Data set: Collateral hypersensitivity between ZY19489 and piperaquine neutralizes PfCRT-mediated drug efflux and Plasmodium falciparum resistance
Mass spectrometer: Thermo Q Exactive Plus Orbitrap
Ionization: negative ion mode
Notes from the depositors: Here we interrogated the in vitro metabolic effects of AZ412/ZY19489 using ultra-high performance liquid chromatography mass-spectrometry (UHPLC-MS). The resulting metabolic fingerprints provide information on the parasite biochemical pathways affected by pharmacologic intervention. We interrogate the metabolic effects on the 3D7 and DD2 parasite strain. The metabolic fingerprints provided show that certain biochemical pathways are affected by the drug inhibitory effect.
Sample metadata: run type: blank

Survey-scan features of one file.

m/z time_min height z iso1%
295.203 21.25 6.2e4 - -
510.392 21.25 6.1e4 - -
460.308 21.26 1.6e5 - -
403.334 21.26 1.4e5 - -
297.255 21.26 1.1e5 - -
461.324 21.26 1.0e5 - -
402.287 21.26 8.5e4 - -
417.298 21.26 8.0e4 - -
344.281 21.27 1.4e5 - -
411.360 21.27 1.2e5 - -
467.277 21.27 1.1e5 - -
416.303 21.27 9.1e4 - -
460.376 21.27 8.5e4 - -
474.355 21.27 7.1e4 - -
406.298 21.27 6.3e4 - -
466.366 21.27 5.9e4 - -
382.261 21.28 2.2e5 1 25
467.386 21.28 1.8e5 1 30
397.381 21.28 1.0e5 - -
466.318 21.28 9.0e4 - -
291.197 21.28 7.6e4 - -
565.459 21.28 6.5e4 - -
433.358 21.29 1.8e5 1 23
257.213 21.29 1.0e5 - -
461.378 21.29 9.7e4 - -
459.232 21.29 9.0e4 - -
405.240 21.29 8.0e4 - -
285.244 21.29 7.8e4 - -
343.297 21.30 4.2e5 1 22
431.314 21.30 2.5e5 1 19
386.271 21.30 1.5e5 1 29
281.174 21.30 1.1e5 - -
496.376 21.30 8.9e4 - -
299.213 21.30 7.2e4 - -
578.516 21.30 6.1e4 - -
446.292 21.30 5.6e4 - -
487.412 21.30 5.6e4 - -
354.285 21.30 5.5e4 - -
424.344 21.31 2.8e5 1 28
414.315 21.31 2.1e5 - -
